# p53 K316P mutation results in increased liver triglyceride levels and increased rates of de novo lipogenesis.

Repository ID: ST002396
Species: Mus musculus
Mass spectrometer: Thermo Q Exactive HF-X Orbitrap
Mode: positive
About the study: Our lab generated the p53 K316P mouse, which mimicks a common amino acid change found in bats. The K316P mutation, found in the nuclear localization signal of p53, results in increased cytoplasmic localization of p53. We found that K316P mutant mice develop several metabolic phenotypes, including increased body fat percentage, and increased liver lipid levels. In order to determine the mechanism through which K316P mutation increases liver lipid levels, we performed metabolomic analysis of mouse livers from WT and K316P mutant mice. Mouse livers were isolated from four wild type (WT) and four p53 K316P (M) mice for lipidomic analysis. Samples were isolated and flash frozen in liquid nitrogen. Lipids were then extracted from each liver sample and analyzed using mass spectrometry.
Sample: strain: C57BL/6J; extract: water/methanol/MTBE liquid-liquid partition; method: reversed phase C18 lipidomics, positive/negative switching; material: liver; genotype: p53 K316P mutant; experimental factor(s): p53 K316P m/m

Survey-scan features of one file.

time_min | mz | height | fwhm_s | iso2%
16.53 | 817.758 | 7.4e5 | 6 | -
16.53 | 892.833 | 7.2e5 | 21 | -
16.53 | 947.881 | 6.4e5 | 46 | -
16.53 | 244.291 | 6.2e5 | 120 | -
16.53 | 469.404 | 5.8e5 | 90 | -
16.53 | 890.890 | 5.5e5 | 10 | -
16.53 | 971.884 | 5.2e5 | 31 | -
16.53 | 427.390 | 4.9e5 | 72 | -
16.53 | 734.570 | 4.8e5 | 78 | -
16.53 | 835.759 | 4.7e5 | 24 | -
16.53 | 744.585 | 4.4e5 | 19 | -
16.53 | 429.319 | 4.1e5 | 67 | -
16.53 | 1699.241 | 3.9e5 | 21 | -
16.56 | 1109.023 | 2.8e6 | 9 | 28
16.56 | 1700.251 | 1.4e6 | 145 | -
16.56 | 1065.942 | 1.1e6 | 6 | -
16.56 | 1064.939 | 1.0e6 | 13 | -
16.56 | 974.953 | 5.5e5 | 7 | -
16.56 | 945.777 | 5.3e5 | 40 | -
16.56 | 619.528 | 5.3e5 | 72 | -
16.56 | 1212.879 | 4.4e5 | 33 | -
16.56 | 780.554 | 4.3e5 | 14 | -
16.56 | 920.860 | 3.9e5 | 16 | -
16.58 | 1090.954 | 1.6e6 | 7 | -
16.58 | 1273.106 | 1.2e6 | 13 | -
16.58 | 1004.958 | 1.1e6 | 11 | -
16.58 | 1907.020 | 5.4e5 | 7 | -
16.58 | 816.706 | 4.5e5 | 57 | -
16.58 | 370.432 | 4.0e5 | 69 | -
16.60 | 329.168 | 2.1e6 | 6 | -
16.60 | 675.665 | 1.6e6 | 10 | -
16.60 | 1909.515 | 8.7e5 | 9 | -
16.60 | 1135.037 | 6.0e5 | 20 | -
16.60 | 876.664 | 5.6e5 | 62 | -
16.60 | 887.792 | 3.9e5 | 17 | -
16.63 | 1094.985 | 3.2e6 | 9 | -
16.63 | 1077.959 | 2.8e6 | 9 | 32
16.63 | 1147.037 | 1.6e6 | 10 | -
16.63 | 1092.968 | 1.6e6 | 10 | -
16.63 | 1247.090 | 1.2e6 | 7 | 40
